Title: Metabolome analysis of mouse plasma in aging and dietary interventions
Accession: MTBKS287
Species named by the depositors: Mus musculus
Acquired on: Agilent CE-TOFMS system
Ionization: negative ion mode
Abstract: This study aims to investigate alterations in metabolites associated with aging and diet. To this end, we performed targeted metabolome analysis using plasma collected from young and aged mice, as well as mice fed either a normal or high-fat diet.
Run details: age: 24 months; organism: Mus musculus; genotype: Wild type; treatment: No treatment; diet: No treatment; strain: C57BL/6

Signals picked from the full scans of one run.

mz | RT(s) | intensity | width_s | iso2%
103.041 | 915 | 2.1e3 | 7 | -
58.688 | 916 | 4.0e3 | 5 | -
60.909 | 916 | 2.6e3 | 5 | -
118.591 | 916 | 2.0e3 | 7 | -
58.768 | 916 | 4.2e3 | 6 | -
121.561 | 916 | 1.7e3 | 8 | -
120.174 | 917 | 7.6e3 | 7 | -
121.138 | 917 | 2.8e3 | 7 | -
92.476 | 917 | 1.9e3 | 4 | -
92.163 | 918 | 8.6e3 | 5 | -
92.258 | 918 | 3.2e3 | 6 | -
61.683 | 918 | 1.7e3 | 5 | -
61.163 | 918 | 2.5e3 | 10 | -
123.990 | 919 | 2.1e3 | 10 | -
118.934 | 919 | 1.7e3 | 5 | -
120.269 | 920 | 5.7e3 | 6 | -
118.769 | 920 | 1.7e3 | 5 | -
118.541 | 920 | 1.8e3 | 7 | -
121.747 | 920 | 1.6e3 | 5 | -
59.980 | 922 | 1.4e4 | 4 | -
119.989 | 922 | 6.3e3 | 7 | -
60.506 | 922 | 4.0e3 | 7 | -
61.624 | 922 | 1.6e3 | 5 | -
59.915 | 923 | 8.2e3 | 9 | -
118.193 | 923 | 2.1e3 | 7 | -
61.273 | 924 | 2.1e3 | 6 | -
123.995 | 924 | 1.8e3 | 6 | -
59.983 | 924 | 1.4e4 | 8 | -
60.451 | 924 | 4.5e3 | 4 | -
120.837 | 924 | 2.8e3 | 5 | -
137.048 | 925 | 1.7e3 | 8 | -
92.516 | 926 | 1.7e3 | 6 | -
60.122 | 927 | 8.7e3 | 6 | -
194.984 | 927 | 1.9e3 | 24 | -
92.148 | 927 | 9.0e3 | 13 | -
58.590 | 927 | 3.5e3 | 5 | -
121.715 | 927 | 1.6e3 | 9 | -
58.665 | 928 | 4.0e3 | 5 | -
60.809 | 928 | 2.9e3 | 5 | -
121.305 | 928 | 2.1e3 | 6 | -
61.182 | 929 | 2.3e3 | 6 | -
118.959 | 929 | 1.8e3 | 4 | -
118.832 | 929 | 1.6e3 | 7 | -
137.044 | 929 | 1.6e3 | 7 | -
60.773 | 929 | 3.0e3 | 7 | -
61.546 | 930 | 1.6e3 | 4 | -
120.396 | 931 | 4.8e3 | 6 | -
58.893 | 931 | 4.3e3 | 5 | -
129.054 | 931 | 3.8e3 | 13 | -
120.652 | 931 | 3.4e3 | 9 | -
89.022 | 931 | 1.6e3 | 5 | -
60.130 | 931 | 8.7e3 | 3 | -
60.239 | 932 | 6.0e3 | 9 | -
128.037 | 932 | 4.4e3 | 9 | -
58.750 | 932 | 4.3e3 | 4 | -
120.748 | 933 | 3.2e3 | 5 | -
118.275 | 933 | 2.1e3 | 11 | -
194.989 | 933 | 1.7e3 | 8 | -
152.065 | 933 | 1.8e3 | 5 | -
118.972 | 933 | 1.8e3 | 5 | -
61.647 | 934 | 1.7e3 | 5 | -
294.982 | 934 | 1.5e3 | 38 | -
121.137 | 935 | 2.9e3 | 3 | -
123.990 | 935 | 1.8e3 | 12 | -
61.720 | 935 | 1.5e3 | 5 | -
92.476 | 935 | 1.9e3 | 5 | -
120.991 | 936 | 2.4e3 | 6 | -
131.036 | 936 | 1.7e3 | 9 | -
59.983 | 937 | 1.3e4 | 5 | -
92.133 | 937 | 9.0e3 | 9 | -
152.060 | 937 | 1.9e3 | 540 | -
120.174 | 937 | 7.7e3 | 6 | -
61.866 | 937 | 1.4e3 | 9 | -
60.212 | 939 | 6.4e3 | 9 | -
61.091 | 939 | 3.2e3 | 8 | -
121.465 | 939 | 2.0e3 | 5 | -
61.209 | 939 | 2.2e3 | 4 | -
60.583 | 941 | 3.6e3 | 6 | -
61.446 | 941 | 1.8e3 | 7 | -
137.048 | 941 | 1.6e3 | 9 | -
60.945 | 941 | 2.4e3 | 7 | -
124.036 | 941 | 1.9e3 | 15 | -
118.959 | 941 | 1.8e3 | 6 | -
118.725 | 941 | 1.7e3 | 9 | -
60.673 | 942 | 3.3e3 | 4 | -
123.994 | 942 | 1.9e3 | 9 | -
118.642 | 942 | 1.8e3 | 7 | -
60.167 | 943 | 7.1e3 | 8 | -
61.560 | 943 | 1.7e3 | 3 | -
682.022 | 943 | 1.9e3 | 21 | -
121.863 | 943 | 1.6e3 | 5 | -
118.281 | 945 | 2.1e3 | 5 | -
89.024 | 945 | 2.0e3 | 27 | -
61.546 | 945 | 1.7e3 | 5 | -
121.690 | 945 | 1.5e3 | 7 | -
59.983 | 945 | 1.4e4 | 9 | -
58.714 | 945 | 4.3e3 | 6 | -
60.800 | 945 | 3.0e3 | 7 | -
137.044 | 945 | 2.1e3 | 10 | -
58.777 | 946 | 4.2e3 | 5 | -
60.375 | 947 | 4.7e3 | 8 | -
92.605 | 947 | 1.5e3 | 9 | -
58.750 | 950 | 4.1e3 | 3 | -
92.471 | 951 | 2.0e3 | 5 | -
61.592 | 951 | 1.7e3 | 7 | -
120.844 | 951 | 2.7e3 | 6 | -
144.991 | 951 | 2.0e3 | 21 | -
61.090 | 952 | 3.2e3 | 11 | -
124.041 | 952 | 1.9e3 | 7 | -
118.858 | 952 | 1.6e3 | 5 | -
120.543 | 953 | 4.2e3 | 4 | -
61.227 | 953 | 2.3e3 | 7 | -
106.022 | 953 | 1.9e3 | 59 | -
194.989 | 954 | 1.7e3 | 6 | -
59.983 | 955 | 1.3e4 | 13 | -
60.149 | 955 | 7.6e3 | 10 | -
60.465 | 955 | 4.2e3 | 5 | -
92.426 | 955 | 2.1e3 | 9 | -
118.060 | 956 | 2.1e3 | 5 | -
121.285 | 956 | 2.1e3 | 5 | -
61.628 | 956 | 1.6e3 | 3 | -
135.029 | 957 | 4.5e3 | 7 | -
155.005 | 957 | 1.5e3 | 10 | -
118.433 | 957 | 2.0e3 | 3 | -
60.506 | 958 | 4.3e3 | 7 | -
92.214 | 958 | 3.7e3 | 5 | -
60.900 | 958 | 2.8e3 | 5 | -
121.241 | 959 | 2.2e3 | 4 | -
61.807 | 959 | 1.5e3 | 6 | -
118.136 | 959 | 2.0e3 | 7 | -
60.185 | 961 | 7.0e3 | 80 | -
92.269 | 961 | 3.2e3 | 9 | -
122.041 | 961 | 3.0e3 | 6 | -
144.997 | 961 | 1.7e3 | 7 | -
92.148 | 962 | 8.5e3 | 8 | -
60.583 | 962 | 3.7e3 | 5 | -
120.908 | 962 | 2.8e3 | 6 | -
121.356 | 962 | 2.2e3 | 5 | -
58.972 | 963 | 4.5e3 | 8 | -
120.793 | 963 | 2.9e3 | 5 | -
194.984 | 963 | 1.9e3 | 9 | -
137.044 | 963 | 1.6e3 | 7 | -
60.113 | 964 | 8.9e3 | 3 | -
60.456 | 964 | 4.3e3 | 7 | -
58.861 | 964 | 4.2e3 | 7 | -
120.493 | 964 | 4.0e3 | 7 | -
61.446 | 964 | 1.9e3 | 5 | -
62.122 | 964 | 1.4e3 | 7 | -
120.174 | 965 | 7.9e3 | 9 | -
61.665 | 965 | 1.8e3 | 8 | -
120.244 | 965 | 6.0e3 | 15 | -
61.227 | 965 | 2.4e3 | 7 | -
117.056 | 965 | 2.1e3 | 19 | -
61.346 | 965 | 2.0e3 | 6 | -
61.482 | 967 | 1.9e3 | 5 | -
59.980 | 967 | 1.4e4 | 5 | -
58.590 | 968 | 3.5e3 | 6 | -
89.021 | 968 | 1.8e3 | 7 | -
60.964 | 969 | 2.6e3 | 6 | -
92.370 | 969 | 2.5e3 | 5 | -
118.287 | 969 | 2.1e3 | 7 | -
61.519 | 969 | 1.8e3 | 4 | -
58.790 | 969 | 4.5e3 | 5 | -
118.673 | 969 | 1.9e3 | 7 | -
124.036 | 970 | 2.0e3 | 30 | -
59.762 | 971 | 1.1e4 | 5 | -
60.275 | 971 | 5.6e3 | 9 | -
120.384 | 971 | 4.8e3 | 3 | -
118.199 | 971 | 2.0e3 | 5 | -
123.990 | 972 | 2.2e3 | 26 | -
119.670 | 973 | 1.2e4 | 7 | -
194.984 | 973 | 1.9e3 | 13 | -
118.889 | 973 | 1.8e3 | 5 | -
59.951 | 974 | 7.5e3 | 7 | -
120.524 | 974 | 4.1e3 | 5 | -
118.642 | 974 | 1.7e3 | 5 | -
96.970 | 975 | 1.7e3 | 3 | -
59.983 | 975 | 1.4e4 | 7 | -
120.371 | 975 | 4.9e3 | 5 | -
60.900 | 975 | 2.6e3 | 11 | -
118.288 | 975 | 2.1e3 | 3 | -
61.583 | 975 | 1.6e3 | 6 | -
121.677 | 975 | 1.6e3 | 5 | -
120.174 | 977 | 7.7e3 | 7 | -
60.361 | 977 | 5.1e3 | 5 | -
58.861 | 977 | 4.4e3 | 4 | -
61.245 | 977 | 2.3e3 | 4 | -
61.218 | 977 | 2.3e3 | 7 | -
118.263 | 977 | 2.1e3 | 3 | -
121.754 | 977 | 1.6e3 | 5 | -
119.874 | 977 | 8.0e3 | 7 | -
120.486 | 977 | 4.3e3 | 7 | -
294.982 | 977 | 1.5e3 | 49 | -
59.980 | 978 | 1.4e4 | 3 | -
94.991 | 978 | 1.5e3 | 26 | -
59.698 | 979 | 1.3e4 | 5 | -
61.683 | 979 | 1.7e3 | 5 | -
89.025 | 979 | 1.7e3 | 16 | -
106.022 | 979 | 1.6e3 | 5 | -
119.772 | 980 | 9.8e3 | 4 | -
118.344 | 980 | 2.1e3 | 5 | -
121.536 | 980 | 1.9e3 | 3 | -
60.365 | 981 | 4.9e3 | 6 | -
92.505 | 981 | 1.8e3 | 3 | -
92.365 | 981 | 2.5e3 | 7 | -
61.163 | 981 | 2.5e3 | 5 | -
124.041 | 981 | 1.8e3 | 7 | -
59.983 | 982 | 1.3e4 | 5 | -
121.433 | 982 | 2.0e3 | 9 | -
61.091 | 983 | 3.2e3 | 27 | -
60.959 | 983 | 2.5e3 | 5 | -
118.528 | 983 | 1.8e3 | 7 | -
89.021 | 984 | 1.5e3 | 19 | -
58.772 | 985 | 4.3e3 | 9 | -
58.919 | 985 | 4.0e3 | 7 | -
60.529 | 985 | 4.0e3 | 14 | -
167.020 | 985 | 5.4e3 | 11 | -
61.113 | 985 | 3.0e3 | 5 | -
121.395 | 985 | 2.0e3 | 14 | -
59.744 | 986 | 1.2e4 | 5 | -
179.016 | 987 | 5.0e3 | 12 | -
62.033 | 987 | 2.3e3 | 7 | -
119.976 | 988 | 6.9e3 | 3 | -
137.044 | 988 | 1.9e3 | 15 | -
118.364 | 990 | 1.9e3 | 10 | -
118.017 | 990 | 1.8e3 | 9 | -
118.832 | 990 | 1.8e3 | 4 | -
60.846 | 991 | 2.9e3 | 7 | -
61.309 | 991 | 2.1e3 | 7 | -
194.989 | 991 | 1.8e3 | 15 | -
58.942 | 991 | 4.6e3 | 11 | -
92.214 | 991 | 3.6e3 | 5 | -
59.983 | 992 | 1.3e4 | 20 | -
59.744 | 992 | 1.1e4 | 5 | -
60.442 | 992 | 4.4e3 | 5 | -
120.244 | 993 | 5.8e3 | 5 | -
118.111 | 993 | 2.0e3 | 4 | -
118.060 | 993 | 2.0e3 | 5 | -
123.991 | 993 | 1.7e3 | 4 | -
58.821 | 993 | 4.1e3 | 6 | -
118.693 | 993 | 1.9e3 | 6 | -
124.036 | 993 | 1.9e3 | 10 | -
121.715 | 993 | 1.6e3 | 5 | -
118.465 | 994 | 2.0e3 | 5 | -
118.845 | 994 | 1.8e3 | 8 | -
144.997 | 995 | 1.6e3 | 17 | -
294.982 | 995 | 1.5e3 | 11 | -
122.047 | 995 | 2.8e3 | 6 | -
193.100 | 997 | 1.4e4 | 12 | -
60.764 | 997 | 2.9e3 | 6 | -
61.113 | 997 | 2.9e3 | 7 | -
118.928 | 997 | 1.9e3 | 5 | -
96.970 | 997 | 1.8e3 | 6 | -
59.721 | 998 | 1.2e4 | 9 | -
120.640 | 998 | 3.5e3 | 6 | -
120.212 | 999 | 7.1e3 | 5 | -
120.275 | 999 | 5.9e3 | 7 | -
118.661 | 999 | 2.0e3 | 7 | -
89.024 | 999 | 1.7e3 | 23 | -
61.766 | 999 | 1.7e3 | 8 | -
119.976 | 999 | 6.9e3 | 6 | -
92.426 | 999 | 2.2e3 | 5 | -
120.244 | 1000 | 5.8e3 | 3 | -
682.022 | 1000 | 2.0e3 | 55 | -
137.049 | 1000 | 1.8e3 | 4 | -
180.088 | 1000 | 1.5e3 | 628 | -
60.456 | 1001 | 4.4e3 | 6 | -
58.821 | 1001 | 4.2e3 | 5 | -
60.203 | 1001 | 6.3e3 | 7 | -
91.035 | 1001 | 1.8e3 | 10 | -
77.024 | 1001 | 1.6e3 | 9 | -
94.992 | 1001 | 1.5e3 | 17 | -
61.830 | 1001 | 1.5e3 | 11 | -
92.477 | 1002 | 2.0e3 | 6 | -
92.148 | 1003 | 9.3e3 | 11 | -
120.806 | 1003 | 2.9e3 | 4 | -
194.984 | 1003 | 1.8e3 | 25 | -
121.625 | 1003 | 1.7e3 | 7 | -
92.314 | 1003 | 2.9e3 | 5 | -
118.782 | 1003 | 1.7e3 | 7 | -
92.292 | 1005 | 3.0e3 | 6 | -
61.733 | 1005 | 1.5e3 | 3 | -
120.174 | 1005 | 8.0e3 | 25 | -
106.022 | 1005 | 1.8e3 | 58 | -
144.997 | 1005 | 1.6e3 | 10 | -
149.047 | 1006 | 1.0e4 | 9 | -
146.045 | 1006 | 3.7e3 | 11 | -
118.243 | 1006 | 2.3e3 | 5 | -
118.313 | 1006 | 2.1e3 | 6 | -
118.750 | 1006 | 1.7e3 | 9 | -
150.045 | 1006 | 1.5e3 | 47 | -
124.036 | 1007 | 2.1e3 | 10 | -
137.044 | 1007 | 1.5e3 | 8 | -
294.982 | 1008 | 1.6e3 | 21 | -
60.122 | 1009 | 8.6e3 | 9 | -
118.143 | 1009 | 2.1e3 | 7 | -
119.849 | 1009 | 8.8e3 | 10 | -
92.148 | 1009 | 8.7e3 | 3 | -
120.307 | 1009 | 5.4e3 | 6 | -
58.942 | 1009 | 4.9e3 | 7 | -
118.965 | 1009 | 1.7e3 | 9 | -
61.090 | 1010 | 3.2e3 | 53 | -
118.928 | 1010 | 1.8e3 | 6 | -
118.010 | 1011 | 1.7e3 | 7 | -
58.817 | 1011 | 4.3e3 | 5 | -
61.473 | 1011 | 1.8e3 | 9 | -
92.134 | 1012 | 9.1e3 | 4 | -
60.773 | 1012 | 3.0e3 | 6 | -
60.891 | 1012 | 2.7e3 | 8 | -
60.623 | 1013 | 3.8e3 | 3 | -
60.828 | 1013 | 2.8e3 | 3 | -
60.964 | 1013 | 2.4e3 | 5 | -
121.279 | 1013 | 2.3e3 | 7 | -
61.309 | 1013 | 2.2e3 | 9 | -
61.428 | 1013 | 1.9e3 | 7 | -
144.992 | 1013 | 1.8e3 | 20 | -
61.702 | 1013 | 1.6e3 | 6 | -
121.741 | 1013 | 1.5e3 | 6 | -
89.021 | 1013 | 1.5e3 | 9 | -
60.149 | 1014 | 7.1e3 | 7 | -
61.145 | 1014 | 2.7e3 | 4 | -
123.990 | 1014 | 2.0e3 | 21 | -
118.858 | 1014 | 1.6e3 | 5 | -
60.795 | 1015 | 3.2e3 | 8 | -
60.167 | 1015 | 6.8e3 | 11 | -
121.318 | 1015 | 2.2e3 | 5 | -
96.974 | 1015 | 1.7e3 | 112 | -
92.264 | 1017 | 3.1e3 | 5 | -
61.291 | 1017 | 2.2e3 | 7 | -
118.300 | 1017 | 2.1e3 | 7 | -
61.136 | 1018 | 2.6e3 | 5 | -
118.724 | 1018 | 1.8e3 | 7 | -
118.015 | 1019 | 1.9e3 | 5 | -
60.601 | 1019 | 3.6e3 | 11 | -
60.814 | 1019 | 3.0e3 | 6 | -
120.985 | 1019 | 2.6e3 | 5 | -
155.000 | 1019 | 1.5e3 | 23 | -
58.839 | 1021 | 4.0e3 | 7 | -
120.614 | 1021 | 3.6e3 | 5 | -
137.048 | 1021 | 1.7e3 | 8 | -
194.989 | 1023 | 1.9e3 | 20 | -
60.936 | 1023 | 2.6e3 | 7 | -
120.908 | 1024 | 2.7e3 | 9 | -
121.524 | 1024 | 1.7e3 | 6 | -
389.106 | 1025 | 2.5e3 | 11 | -
59.888 | 1025 | 8.4e3 | 5 | -
120.467 | 1025 | 4.5e3 | 4 | -
58.803 | 1025 | 4.1e3 | 5 | -
60.864 | 1025 | 2.8e3 | 7 | -
61.711 | 1025 | 1.6e3 | 5 | -
91.035 | 1025 | 1.5e3 | 9 | -
58.576 | 1026 | 3.3e3 | 6 | -
60.619 | 1027 | 3.5e3 | 4 | -
120.627 | 1027 | 3.4e3 | 5 | -
122.976 | 1027 | 3.1e3 | 9 | -
256.050 | 1028 | 2.3e3 | 11 | -
61.674 | 1028 | 1.6e3 | 8 | -
61.692 | 1029 | 1.6e3 | 8 | -
144.997 | 1029 | 1.6e3 | 8 | -
121.754 | 1029 | 1.5e3 | 5 | -
120.774 | 1029 | 2.9e3 | 7 | -
137.044 | 1029 | 2.0e3 | 11 | -
61.656 | 1029 | 1.5e3 | 6 | -
196.047 | 1030 | 2.2e3 | 7 | -
118.224 | 1030 | 2.1e3 | 7 | -
60.248 | 1031 | 5.9e3 | 4 | -
118.845 | 1031 | 1.8e3 | 7 | -
60.167 | 1032 | 6.5e3 | 3 | -
92.192 | 1034 | 4.2e3 | 59 | -
92.337 | 1034 | 2.7e3 | 5 | -
91.037 | 1034 | 2.2e3 | 3 | -
123.992 | 1034 | 1.9e3 | 7 | -
92.148 | 1035 | 9.1e3 | 13 | -
124.036 | 1035 | 1.9e3 | 5 | -
137.044 | 1035 | 1.9e3 | 20 | -
120.168 | 1035 | 7.5e3 | 5 | -
60.185 | 1035 | 6.7e3 | 23 | -
119.989 | 1036 | 6.5e3 | 4 | -
58.634 | 1036 | 3.8e3 | 7 | -
60.746 | 1036 | 3.0e3 | 13 | -
120.806 | 1036 | 2.9e3 | 13 | -
118.541 | 1036 | 1.9e3 | 6 | -
118.427 | 1037 | 2.0e3 | 7 | -
144.992 | 1037 | 2.0e3 | 22 | -
118.794 | 1037 | 1.8e3 | 7 | -
121.869 | 1039 | 1.4e3 | 7 | -
682.024 | 1039 | 1.8e3 | 43 | -
118.858 | 1039 | 1.6e3 | 7 | -
120.174 | 1040 | 7.6e3 | 5 | -
120.755 | 1040 | 3.2e3 | 7 | -
119.887 | 1041 | 8.3e3 | 5 | -
134.048 | 1041 | 2.3e3 | 6 | -
61.482 | 1041 | 1.7e3 | 5 | -
144.997 | 1041 | 1.6e3 | 10 | -
121.484 | 1042 | 2.0e3 | 6 | -
294.982 | 1042 | 1.5e3 | 69 | -
61.464 | 1043 | 1.8e3 | 6 | -
106.018 | 1043 | 1.7e3 | 7 | -
92.571 | 1043 | 1.5e3 | 7 | -
92.133 | 1043 | 9.0e3 | 7 | -
